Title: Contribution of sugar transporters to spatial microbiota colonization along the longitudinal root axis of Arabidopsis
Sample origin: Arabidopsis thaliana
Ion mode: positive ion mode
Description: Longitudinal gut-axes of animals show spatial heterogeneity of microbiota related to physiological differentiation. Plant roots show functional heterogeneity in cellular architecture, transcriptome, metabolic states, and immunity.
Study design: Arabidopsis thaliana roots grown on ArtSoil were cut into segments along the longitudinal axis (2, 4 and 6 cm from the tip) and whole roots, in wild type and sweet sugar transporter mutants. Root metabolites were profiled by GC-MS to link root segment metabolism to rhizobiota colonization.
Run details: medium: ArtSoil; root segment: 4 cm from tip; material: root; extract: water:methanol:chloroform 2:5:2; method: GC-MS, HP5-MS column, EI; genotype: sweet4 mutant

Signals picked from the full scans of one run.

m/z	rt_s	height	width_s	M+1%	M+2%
221.1	1372	6.1e4	2	25	14
281.0	1372	5.9e4	3	29	19
355.1	1372	5.3e4	2	36	25
73.1	1372	5.2e4	3	-	-
295.1	1372	2.1e4	2	31	20
341.0	1372	1.8e4	2	37	28
429.1	1373	3.7e4	2	43	-
503.2	1373	1.3e4	2	50	-
129.1	1399	1.7e4	2	-	-
343.3	1399	1.3e4	2	31	10
83.1	1411	2.0e4	2	12	-
129.0	1411	1.4e4	2	-	-
255.2	1411	1.4e4	2	21	19
221.1	1422	4.1e4	2	23	16
355.1	1422	3.5e4	2	36	22
429.1	1422	2.2e4	2	46	-
295.1	1422	1.3e4	2	-	-
129.1	1435	1.1e5	2	18	25
95.1	1435	3.7e4	2	-	-
121.1	1435	3.5e4	2	-	-
145.1	1435	3.4e4	2	-	-
133.1	1435	3.2e4	3	-	-
119.1	1435	3.1e4	2	-	-
107.1	1435	3.1e4	2	-	-
81.1	1435	2.7e4	2	-	-
105.1	1435	2.5e4	2	-	-
109.1	1435	2.5e4	2	-	-
149.1	1435	2.4e4	3	15	28
135.1	1435	2.3e4	3	-	-
69.1	1435	2.2e4	3	12	-
71.1	1435	1.9e4	2	12	-
93.1	1435	1.9e4	2	-	-
85.1	1435	1.9e4	2	9	-
143.1	1435	1.8e4	2	-	-
120.1	1435	1.8e4	2	-	-
91.1	1435	1.7e4	2	-	-
213.1	1435	1.6e4	2	-	-
173.1	1435	1.4e4	2	-	-
97.1	1435	1.4e4	2	-	-
123.1	1435	1.3e4	2	17	-
